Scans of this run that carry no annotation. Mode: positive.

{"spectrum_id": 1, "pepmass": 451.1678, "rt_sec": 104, "msms": [[59.0626, 15], [195.0338, 7], [195.1209, 13], [232.9672, 5], [241.2682, 4], [250.9970, 6], [269.0052, 17], [286.9682, 4], [287.0139, 4], [293.1806, 29], [311.0166, 7], [311.1911, 57], [329.2096, 5], [333.3324, 45], [353.2044, 6], [376.1832, 6], [377.3284, 100], [390.9701, 16], [391.0045, 4], [391.1492, 3], [394.3567, 29], [408.9815, 7], [433.2784, 3], [436.1673, 7], [436.2763, 7], [436.3448, 3], [436.3612, 4], [451.1709, 52]]}

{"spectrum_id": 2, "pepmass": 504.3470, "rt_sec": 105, "msms": [[282.2794, 9], [313.2750, 98], [393.2424, 8], [436.2835, 27], [454.2936, 100], [504.3451, 34]]}

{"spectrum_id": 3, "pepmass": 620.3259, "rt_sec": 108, "msms": [[184.0722, 29], [321.2102, 2], [343.1987, 3], [344.1982, 10], [389.3032, 2], [445.2020, 3], [475.2115, 2], [480.3141, 2], [501.2336, 3], [504.2760, 7], [530.3256, 3], [538.2276, 27], [538.3511, 59], [560.2072, 8], [560.3035, 12], [620.3257, 100]]}

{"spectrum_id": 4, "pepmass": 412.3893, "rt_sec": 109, "msms": [[59.0623, 100], [217.0154, 20], [218.0198, 31], [347.1884, 11], [352.0562, 5], [407.3249, 6], [412.3944, 50]]}

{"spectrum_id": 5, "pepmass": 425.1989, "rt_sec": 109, "msms": [[57.0728, 1], [89.0599, 1], [177.1155, 1], [178.1107, 1], [196.1321, 1], [217.0181, 8], [218.0211, 7], [230.9911, 1], [239.1478, 2], [240.1547, 2], [311.0159, 1], [342.1123, 1], [343.1928, 3], [347.1935, 3], [383.1858, 1], [407.2443, 2], [407.3328, 2], [407.3599, 1], [408.3031, 1], [408.3416, 18], [408.3829, 1], [412.0547, 5], [412.1945, 1], [412.2917, 1], [412.3197, 1], [412.3906, 23], [425.1974, 100]]}

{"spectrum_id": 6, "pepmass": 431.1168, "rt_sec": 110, "msms": [[195.0354, 47], [237.0820, 72], [343.1936, 6], [349.2179, 5], [407.3382, 3], [408.3412, 26], [412.3899, 12], [425.1968, 100], [425.3670, 14]]}

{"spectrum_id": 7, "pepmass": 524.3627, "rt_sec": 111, "msms": [[104.1067, 2], [184.0726, 32], [185.0754, 5], [186.0777, 5], [492.3449, 3], [506.3523, 7], [510.3560, 46], [524.3632, 100]]}

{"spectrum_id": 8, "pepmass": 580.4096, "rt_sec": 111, "msms": [[184.0724, 16], [504.3446, 6], [506.3527, 4], [510.3569, 5], [522.3563, 100], [524.3625, 46], [580.4105, 8]]}

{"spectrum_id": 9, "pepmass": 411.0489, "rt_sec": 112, "msms": [[59.0627, 4], [217.0172, 100], [282.2788, 16], [322.2747, 7], [343.1948, 96], [361.2027, 3], [411.0467, 10]]}

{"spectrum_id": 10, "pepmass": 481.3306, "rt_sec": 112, "msms": [[104.1055, 4], [181.0245, 5], [184.0731, 6], [217.0174, 100], [240.1016, 5], [282.2802, 10], [309.2985, 8], [322.2728, 9], [339.2916, 12], [340.2934, 84], [343.1946, 72], [411.0480, 20], [411.3665, 5], [420.2578, 7], [463.3014, 35]]}

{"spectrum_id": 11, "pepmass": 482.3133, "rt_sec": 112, "msms": [[184.0713, 7], [217.0163, 31], [240.0998, 3], [282.2820, 8], [283.1749, 8], [309.3010, 8], [339.2885, 17], [340.2939, 100], [341.2942, 12], [343.1953, 30], [411.0482, 9], [411.3550, 4], [439.2171, 3], [463.3005, 30], [464.3093, 8], [465.3816, 9], [482.3143, 31]]}

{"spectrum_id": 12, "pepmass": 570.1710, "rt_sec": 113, "msms": [[327.2903, 10], [376.3184, 7], [441.2389, 4], [443.2592, 4], [459.2531, 8], [473.2643, 37], [481.3053, 4], [481.3492, 6], [482.3538, 5], [502.3002, 18], [502.3393, 4], [511.1566, 6], [532.3377, 100], [570.1745, 43]]}

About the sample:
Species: Rattus norvegicus
Preparation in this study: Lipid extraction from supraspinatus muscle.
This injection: time: 30 days after surgery; material: supraspinatus muscle; health: rotator cuff tear; setting: right shoulder
Title: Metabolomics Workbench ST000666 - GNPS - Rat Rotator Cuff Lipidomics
